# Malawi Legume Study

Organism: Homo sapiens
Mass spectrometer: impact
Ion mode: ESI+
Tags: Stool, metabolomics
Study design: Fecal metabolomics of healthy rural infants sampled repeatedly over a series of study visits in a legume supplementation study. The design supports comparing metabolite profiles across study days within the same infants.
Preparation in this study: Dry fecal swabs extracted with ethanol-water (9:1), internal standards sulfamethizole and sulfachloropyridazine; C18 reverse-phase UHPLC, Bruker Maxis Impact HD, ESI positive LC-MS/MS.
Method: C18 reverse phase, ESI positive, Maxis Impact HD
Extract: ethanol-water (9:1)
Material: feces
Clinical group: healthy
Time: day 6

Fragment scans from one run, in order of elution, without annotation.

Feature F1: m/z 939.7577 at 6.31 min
Large [above 50% of base peak] at m/z 639.4901.
Medium [15-50%] at m/z 339.2223 345.2393 357.2328 375.2434 640.4933.
Small [below 15%] at m/z 321.2113 322.2152 340.2255 341.2240 343.2166 346.2430 358.2364 376.2469 641.4968 642.4988 643.4812 645.5065.

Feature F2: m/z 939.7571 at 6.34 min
Large [above 50% of base peak] at m/z 639.4901.
Medium [15-50%] at m/z 339.2228 345.2396 357.2331 375.2438 640.4939.
Small [below 15%] at m/z 321.2118 322.2139 340.2261 341.2289 358.2366 359.2378 376.2481 641.4964 642.4966 643.4868 645.5089.

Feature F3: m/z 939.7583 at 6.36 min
Large [above 50% of base peak] at m/z 639.4897.
Medium [15-50%] at m/z 339.2218 345.2397 357.2324 375.2433 640.4922.
Small [below 15%] at m/z 321.2115 322.2152 340.2256 341.2273 346.2441 358.2358 376.2473 641.4964 643.4850 645.5016.

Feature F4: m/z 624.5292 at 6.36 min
Large [above 50% of base peak] at m/z 323.2570.
Medium [15-50%] at m/z 324.2605.
Small [below 15%] at m/z 325.2627 540.0084 622.0303.

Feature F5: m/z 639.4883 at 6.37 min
Large [above 50% of base peak] at m/z 339.2215 357.2324 639.4897.
Medium [15-50%] at m/z 321.2107 358.2356 375.2428.
Small [below 15%] at m/z 193.1345 322.2117 337.1093 339.1513 340.2265 341.2281 345.2400 357.1827 359.2386 375.1427 376.2443 381.2495.

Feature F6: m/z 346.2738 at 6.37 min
Large [above 50% of base peak] at m/z 346.2699.
Small [below 15%] at m/z 89.0602 135.1150 162.1356 169.0531 173.0914 174.1690 175.0682 179.1769 193.0801 220.1198 261.9214 265.0915 283.1609 301.1687 312.3023 323.2555 329.2601.

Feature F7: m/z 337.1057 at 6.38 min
Large [above 50% of base peak] at m/z 337.1042.
Small [below 15%] at m/z 121.0616 147.0396 151.0265 151.0985 181.8604 217.0628 241.0597 257.0794 261.2137 278.2482 283.2622 287.1671 310.3757 317.1278 321.2127 335.1463 335.2100.

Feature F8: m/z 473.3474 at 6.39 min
Large [above 50% of base peak] at m/z 473.3449.
Small [below 15%] at m/z 81.0733 137.1214 174.0290 175.1389 247.2419 285.2406 297.0901 321.2191 322.6621 339.2155 345.2402 357.2360 375.2516 405.2586 433.2269 454.0062 470.3429.

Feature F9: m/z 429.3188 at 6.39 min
Large [above 50% of base peak] at m/z 429.3215.
Small [below 15%] at m/z 86.0971 104.0564 121.0982 123.1212 180.0551 203.0716 239.1450 251.1585 304.9060 339.1818 339.2210 340.2233 343.2138 354.1970 376.2426 411.1360 426.3588.

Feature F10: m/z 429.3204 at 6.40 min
Large [above 50% of base peak] at m/z 429.3222.
Small [below 15%] at m/z 87.1036 128.9562 181.0802 188.9068 314.9639 337.1889 340.2241 343.2198 348.7164 357.2296 358.2362 367.2118 376.2437 391.2277 426.3547 427.2097 427.3585.

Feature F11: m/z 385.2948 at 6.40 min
Large [above 50% of base peak] at m/z 385.2907.
Medium [15-50%] at m/z 339.2250 357.2287.
Small [below 15%] at m/z 79.0579 123.0273 148.0566 230.1463 266.2948 285.1779 299.0641 315.0748 323.2500 339.1668 351.3969 358.2292 364.2494 378.0118 383.2179.

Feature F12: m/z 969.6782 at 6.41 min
Large [above 50% of base peak] at m/z 969.6748.
Medium [15-50%] at m/z 345.2375.
Small [below 15%] at m/z 117.0792 180.9967 228.0183 456.1180 498.2281 576.1412 578.0750 644.6876 667.4987 669.2222 669.4722 843.8212 869.4222 903.9459 940.6873 951.0188.

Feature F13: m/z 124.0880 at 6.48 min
Large [above 50% of base peak] at m/z 124.0879.
Small [below 15%] at m/z 108.0592.

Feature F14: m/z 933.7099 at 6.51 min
Large [above 50% of base peak] at m/z 635.4587.
Medium [15-50%] at m/z 343.2238 355.2162 373.2271 636.4600.
Small [below 15%] at m/z 219.1270 337.2050 338.2080 356.2215 373.1431 374.2403 375.2292 572.5648 636.3851 637.4633 638.4167 639.4487 641.4777.

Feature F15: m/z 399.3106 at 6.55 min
Large [above 50% of base peak] at m/z 399.3095.
Small [below 15%] at m/z 85.0275 95.0627 133.9675 135.0052 163.0169 203.1825 215.1773 243.9503 284.2688 314.1440 327.9006 341.2623 345.1707 356.2255 357.2306 397.3171 397.7751.

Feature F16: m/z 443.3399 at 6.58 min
Large [above 50% of base peak] at m/z 443.3377.
Medium [15-50%] at m/z 164.0162.
Small [below 15%] at m/z 149.0256 166.0101 170.0155 175.1201 182.0823 227.1213 244.1449 253.1341 301.2633 311.1826 357.2108 401.2141 410.8374 424.2753 441.2433 441.2844.

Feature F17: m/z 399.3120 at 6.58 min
Large [above 50% of base peak] at m/z 399.3079.
Small [below 15%] at m/z 81.0685 101.0541 150.0663 211.1493 246.0886 248.8999 289.1060 326.2196 337.1091 341.2748 343.2184 368.2202 389.2006 393.2946 397.0387 397.2143 397.3337.

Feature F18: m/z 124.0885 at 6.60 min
Large [above 50% of base peak] at m/z 124.0880.
Small [below 15%] at m/z 81.0717 83.0620 119.8970.

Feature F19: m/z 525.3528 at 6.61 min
Large [above 50% of base peak] at m/z 525.3560.
Medium [15-50%] at m/z 184.0804 341.3125 421.2804 509.3928.
Small [below 15%] at m/z 83.0861 133.0875 146.0603 184.2259 203.1134 214.0441 327.1936 328.2063 337.1012 365.2431 429.7386 461.9849 486.8617.

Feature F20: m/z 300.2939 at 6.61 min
Large [above 50% of base peak] at m/z 300.2927.
Small [below 15%] at m/z 80.9460 83.0854 85.0654 85.1005 99.0809 114.0277 153.1654 165.1241 181.1600 187.9863 243.2360 245.2269 253.2503 263.2428 282.2797 283.2598 283.3276.

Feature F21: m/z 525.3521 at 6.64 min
Large [above 50% of base peak] at m/z 525.3572.
Medium [15-50%] at m/z 184.0726 341.3066 522.3477.
Small [below 15%] at m/z 106.0521 115.9673 142.0255 151.0964 157.1022 183.0013 186.1284 239.0055 339.2594 421.2656 436.3102 439.1801 448.8733 486.9025.

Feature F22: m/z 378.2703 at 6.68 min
Large [above 50% of base peak] at m/z 376.3186 378.2668.
Medium [15-50%] at m/z 80.9473 119.0603 150.1113 195.1264 196.1259 197.1253 198.1355 203.1844 248.1678 249.9644 271.0112 287.9186 321.1331 359.2382 359.3532 375.2476.

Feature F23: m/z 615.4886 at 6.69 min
Large [above 50% of base peak] at m/z 133.0868 415.2525 615.4977.
Medium [15-50%] at m/z 89.0610 134.0913 206.1089 221.1404 231.0382 251.1304 254.1665 265.9459 305.9710 307.9463 386.8484 414.0068 415.2003 431.7510 570.9756.

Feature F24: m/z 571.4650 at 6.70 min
Large [above 50% of base peak] at m/z 133.0868 371.2292.
Medium [15-50%] at m/z 134.0896 291.0514 313.2720 372.2264 553.4288 571.4735.
Small [below 15%] at m/z 89.0590 109.0996 164.0077 184.9825 237.1619 239.1551 328.8099 361.2981 554.4269 564.6935.

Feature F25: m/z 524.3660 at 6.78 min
Large [above 50% of base peak] at m/z 184.0731 524.3624.
Medium [15-50%] at m/z 341.3035.
Small [below 15%] at m/z 89.0626 124.9985 175.9642 176.9703 177.1121 186.0786 267.2701 293.1055 340.2809 359.1825 379.2188 414.1340 424.2263 510.4255 522.3547.

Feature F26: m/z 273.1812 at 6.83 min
Large [above 50% of base peak] at m/z 273.1838.
Small [below 15%] at m/z 88.0773 89.8656 148.0899 167.0213 178.0975 205.1124 209.1553 213.1646 215.0520 230.2215 231.2280 249.2322 250.2358 259.1745 271.2897.

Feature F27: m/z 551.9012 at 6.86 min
Large [above 50% of base peak] at m/z 117.0939 186.1256 485.8339.
Medium [15-50%] at m/z 81.0297 165.1717 173.0796 175.1336 186.1057 239.2399 267.1653 273.1879 302.2105 304.1878 329.6556 340.9918 377.2337 417.1186 495.0183.

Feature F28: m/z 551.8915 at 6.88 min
Large [above 50% of base peak] at m/z 82.9450 115.0730 142.9483 184.0325 215.1407 389.2673 426.7523 519.2243 547.3193 549.3130.
Medium [15-50%] at m/z 117.0893 151.9802 177.9676 211.1288 243.0607 255.1499 383.3260 550.3026.

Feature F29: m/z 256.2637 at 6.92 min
Large [above 50% of base peak] at m/z 256.2660.
Small [below 15%] at m/z 84.0880 88.0436 94.0744 102.0881 141.0821 143.0066 162.1128 164.9891 182.9854 236.1414.

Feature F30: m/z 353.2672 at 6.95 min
Large [above 50% of base peak] at m/z 353.2687.
Medium [15-50%] at m/z 93.0364 331.3009.
Small [below 15%] at m/z 83.0851 85.0454 97.0995 101.0435 117.0746 165.0959 205.1186 207.1378 227.0128 282.0549 297.0938 313.2606 317.0366 329.1601 332.3094.

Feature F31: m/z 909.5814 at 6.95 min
Large [above 50% of base peak] at m/z 909.5829.
Medium [15-50%] at m/z 863.5632.
Small [below 15%] at m/z 87.0461 98.9821 109.0392 140.0658 149.0726 150.0307 206.0946 258.0569 269.1586 407.2148 428.8203 498.2834 578.1967 739.0517 818.8911 905.5605.

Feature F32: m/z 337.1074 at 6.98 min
Large [above 50% of base peak] at m/z 337.1069.
Small [below 15%] at m/z 76.0405 82.9397 83.0878 111.1048 125.1012 156.1408 226.2246 227.2384 243.1035 277.2012 281.8732 296.1564 311.1765 312.1968 329.1985 330.2034 331.1973.

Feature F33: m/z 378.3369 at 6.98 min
Large [above 50% of base peak] at m/z 378.3372.
Small [below 15%] at m/z 149.1083 161.0948 169.0318 201.1606 215.1254 233.1523 261.1578 265.1390 273.0983 301.1410 311.1526 311.1895 312.1960 319.2303 329.2032 359.3088 359.3342.

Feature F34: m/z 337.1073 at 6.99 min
Large [above 50% of base peak] at m/z 337.1071.
Small [below 15%] at m/z 83.0843 98.0937 153.1306 205.0290 207.1986 209.0791 212.2035 236.9240 261.2510 293.2823 295.1786 311.1849 321.3168 329.2022 330.2087 332.2272 335.2891.

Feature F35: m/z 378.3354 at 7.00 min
Large [above 50% of base peak] at m/z 378.3375.
Small [below 15%] at m/z 135.1504 147.0878 149.1117 166.1757 211.0791 234.0647 272.0299 307.3047 311.1853 329.1974 330.2054 343.2248 359.3365 376.3092.

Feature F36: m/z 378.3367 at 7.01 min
Large [above 50% of base peak] at m/z 378.3383.
Medium [15-50%] at m/z 359.3420.
Small [below 15%] at m/z 91.0543 100.0221 135.1158 149.1107 213.0766 248.1718 284.0913 334.9432 360.3371 365.1272 376.2593.

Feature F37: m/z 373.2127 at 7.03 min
Large [above 50% of base peak] at m/z 373.2141.
Medium [15-50%] at m/z 350.7666.
Small [below 15%] at m/z 86.0331 111.0138 112.0290 134.0104 193.1244 223.1092 231.1624 267.0850 309.1158 338.2935 350.2646 351.2595 354.2926 371.1904 371.2277 371.2690.

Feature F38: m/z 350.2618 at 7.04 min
Large [above 50% of base peak] at m/z 331.2106 350.2636.
Medium [15-50%] at m/z 97.0994 113.1128 119.8343 132.0042 149.0136 151.0918 153.0513 180.8873 263.0970 294.2224 295.1779 313.2069 313.2711 328.2602 331.2937 348.1901.

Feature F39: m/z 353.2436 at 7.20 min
Large [above 50% of base peak] at m/z 353.2483.
Small [below 15%] at m/z 75.0318 111.0556 132.0920 135.0822 139.0839 147.0784 163.0713 247.2446 251.1638 279.2347 293.1409 293.1782 307.1598 313.2658 331.3083 334.2724 337.1223.

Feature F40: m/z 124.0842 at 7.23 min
Large [above 50% of base peak] at m/z 124.0872.
Small [below 15%] at m/z 83.0583 96.0425 98.9555 105.0466 107.0590.

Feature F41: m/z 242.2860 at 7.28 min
Large [above 50% of base peak] at m/z 242.2881.
Small [below 15%] at m/z 85.1001 120.0838 121.1063 153.1306 177.0387 203.0672.

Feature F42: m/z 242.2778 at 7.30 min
Large [above 50% of base peak] at m/z 79.0525 85.1018 97.0324 99.1166 148.9062 157.0723 192.9836 200.1993 224.2433.

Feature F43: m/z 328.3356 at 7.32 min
Large [above 50% of base peak] at m/z 145.1014 208.1350 267.2717 291.1997 293.2175 310.3122 311.2942 326.2152 326.3865.
Medium [15-50%] at m/z 83.0856 85.0272 121.1003 135.9747 154.1246 203.1825 260.9516 271.1109 281.9669.

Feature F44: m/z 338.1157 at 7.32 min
Large [above 50% of base peak] at m/z 338.1111.
Small [below 15%] at m/z 152.0022 153.9880 170.9975 189.0018 203.0063 254.8652 309.1721.

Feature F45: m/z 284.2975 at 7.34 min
Large [above 50% of base peak] at m/z 284.2940.
Small [below 15%] at m/z 83.0847 88.0804 95.0873 107.0869 111.0817 119.0707 121.0610 135.1208 149.1327 150.1316 153.1662 179.1851 187.0711 193.2015 200.0358 220.2107 247.2375.

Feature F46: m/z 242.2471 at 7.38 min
Large [above 50% of base peak] at m/z 242.2500.
Small [below 15%] at m/z 85.1008 99.1200 162.0952 216.1191 224.2411.

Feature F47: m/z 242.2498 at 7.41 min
Large [above 50% of base peak] at m/z 242.2488.
Small [below 15%] at m/z 83.0864 85.1019 130.0648 138.0405 140.9712 159.0538 165.1138 172.1758 178.9449 181.0927 197.0938 222.1484.

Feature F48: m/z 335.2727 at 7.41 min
Large [above 50% of base peak] at m/z 75.0422 335.2685.
Medium [15-50%] at m/z 85.1016 146.9983 167.0270 176.1272 187.1372 187.8739 193.1223 201.0479 205.1511 223.1363 224.1411 231.1410 287.1418 319.1697 333.1974 333.2702.

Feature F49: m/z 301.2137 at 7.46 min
Large [above 50% of base peak] at m/z 301.2108.
Medium [15-50%] at m/z 258.2509.
Small [below 15%] at m/z 81.0683 84.0586 87.0477 173.1565 199.1648 202.9865 208.0955 240.2455 241.2417 257.2466 259.2599 275.2630 276.2222 276.2581 276.2870 299.3342.

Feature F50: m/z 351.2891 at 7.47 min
Large [above 50% of base peak] at m/z 351.2879.
Small [below 15%] at m/z 149.0087 173.0535 184.0718 205.1624 216.9167 223.0861 236.2415 253.1032 304.7931 309.1358 316.0596 349.1169 349.1910 349.3033.

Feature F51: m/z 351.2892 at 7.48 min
Large [above 50% of base peak] at m/z 351.2888.
Small [below 15%] at m/z 126.0526 131.0901 137.1228 178.9965 207.0572 211.0459 217.0998 219.1389 240.1348 261.0378 278.1496 288.2278 291.1199 293.1386 313.2871 331.2092 349.1908.

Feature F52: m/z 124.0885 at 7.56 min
Large [above 50% of base peak] at m/z 124.0867.
Small [below 15%] at m/z 83.0551 115.9643.

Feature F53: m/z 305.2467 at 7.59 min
Large [above 50% of base peak] at m/z 305.2448.
Small [below 15%] at m/z 82.9454 95.0792 97.0645 113.0601 126.0554 140.0572 145.1016 163.1488 195.0838 267.1982 271.2363 289.2509 303.0664.

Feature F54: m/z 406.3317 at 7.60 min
Large [above 50% of base peak] at m/z 406.3297.
Medium [15-50%] at m/z 360.3239 361.3328.
Small [below 15%] at m/z 155.0126 184.0727 195.1218 200.0777 204.0409 231.0964 247.1720 256.2135 339.2186 343.1251 345.1626 373.2409 399.3418 399.8429.

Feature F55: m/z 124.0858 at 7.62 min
Large [above 50% of base peak] at m/z 124.0870.
Small [below 15%] at m/z 83.0584 102.9738 107.0581.

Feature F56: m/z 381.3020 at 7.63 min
Large [above 50% of base peak] at m/z 381.2977.
Medium [15-50%] at m/z 339.1854.
Small [below 15%] at m/z 131.0009 167.0379 181.0536 184.9898 189.0072 195.1726 199.0280 219.1471 269.1077 321.3231 335.2832 338.2991 338.3452 357.1942 359.1950 379.2072.

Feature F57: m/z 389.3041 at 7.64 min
Large [above 50% of base peak] at m/z 389.3074.
Small [below 15%] at m/z 159.0643 166.1557 186.1298 273.1480 288.0702 314.1643 320.1666 345.0880 367.1884 387.1748 387.2091 387.7930.

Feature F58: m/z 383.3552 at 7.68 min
Large [above 50% of base peak] at m/z 109.1024.
Medium [15-50%] at m/z 110.1021 127.1105 239.2402 381.1877 381.2980.
Small [below 15%] at m/z 95.0912 119.0877 123.0426 128.1162 163.0695 205.0128 215.0360 289.2974 293.1454 337.1851 340.1872 358.9579.

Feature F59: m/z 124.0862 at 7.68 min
Large [above 50% of base peak] at m/z 124.0871.
Small [below 15%] at m/z 115.9674.

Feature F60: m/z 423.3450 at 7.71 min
Large [above 50% of base peak] at m/z 423.3407.
Medium [15-50%] at m/z 242.2805 408.3832.
Small [below 15%] at m/z 138.1288 140.0702 149.0978 164.9259 194.2097 207.0607 215.1013 221.0816 254.0411 295.2418 353.2484 363.2019 365.2253 380.3909 385.2137.

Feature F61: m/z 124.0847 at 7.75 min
Large [above 50% of base peak] at m/z 124.0870.
Small [below 15%] at m/z 97.0746 115.9638 120.9824.

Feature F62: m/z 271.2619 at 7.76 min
Large [above 50% of base peak] at m/z 89.0588 97.0643 100.0758 112.0820 116.9731 121.0845 139.1076 203.0461 214.0995 222.9002 229.0553 230.1369 243.1249 256.2624.
Medium [15-50%] at m/z 211.0957.

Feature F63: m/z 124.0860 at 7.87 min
Large [above 50% of base peak] at m/z 124.0866.
Small [below 15%] at m/z 82.0659 83.0613 84.0434 84.0626 97.0751 107.0575 116.9730.

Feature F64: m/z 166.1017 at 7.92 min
Large [above 50% of base peak] at m/z 124.0872.
Small [below 15%] at m/z 84.0427 125.0799 149.0762 150.0540.

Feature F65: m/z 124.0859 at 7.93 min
Large [above 50% of base peak] at m/z 124.0872.
Small [below 15%] at m/z 83.0591 84.9473 102.9569 116.9757.

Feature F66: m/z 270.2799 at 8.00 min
Large [above 50% of base peak] at m/z 270.2770.
Small [below 15%] at m/z 83.0857 85.0982 97.0961 107.0572 131.0528 156.0099 172.0906 186.1815 213.0734 230.1257 268.2598.

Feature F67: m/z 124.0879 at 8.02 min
Large [above 50% of base peak] at m/z 124.0862.
Small [below 15%] at m/z 83.0614 96.0779 115.9654 116.9677.

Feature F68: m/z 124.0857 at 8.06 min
Large [above 50% of base peak] at m/z 124.0859.
Small [below 15%] at m/z 83.0589.

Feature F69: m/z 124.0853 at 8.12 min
Large [above 50% of base peak] at m/z 124.0865.
Small [below 15%] at m/z 81.0456 83.0589 84.0446.

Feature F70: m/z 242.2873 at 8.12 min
Large [above 50% of base peak] at m/z 242.2864.
Small [below 15%] at m/z 135.0441 184.8886 199.0862 200.0891 226.8940.

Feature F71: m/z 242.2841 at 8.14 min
Large [above 50% of base peak] at m/z 242.2862.
Small [below 15%] at m/z 85.1019 184.8789 199.8755 210.8836 220.8962 223.2033 234.9017.

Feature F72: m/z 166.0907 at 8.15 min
Large [above 50% of base peak] at m/z 124.0879.
Medium [15-50%] at m/z 125.0711.
Small [below 15%] at m/z 107.0588 125.0861 126.0573 126.0839 148.0880 149.0899 150.0769.

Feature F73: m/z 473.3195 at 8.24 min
Large [above 50% of base peak] at m/z 249.0655 361.1941 417.2561 473.3139.
Medium [15-50%] at m/z 96.0937 162.9076 184.8857 211.0978 250.0774 305.1339 471.3279 471.3610.
Small [below 15%] at m/z 150.9760 173.0310 362.1625 362.2011 418.2288 470.2607.

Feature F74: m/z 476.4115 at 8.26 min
Large [above 50% of base peak] at m/z 476.4098.
Small [below 15%] at m/z 107.9549 226.8810 243.0537 249.0650 250.0746 301.1745 309.1013 335.2185 337.2384 338.9679 346.1118 361.1994 362.2004 419.2224 433.2292 444.4173 473.2970.
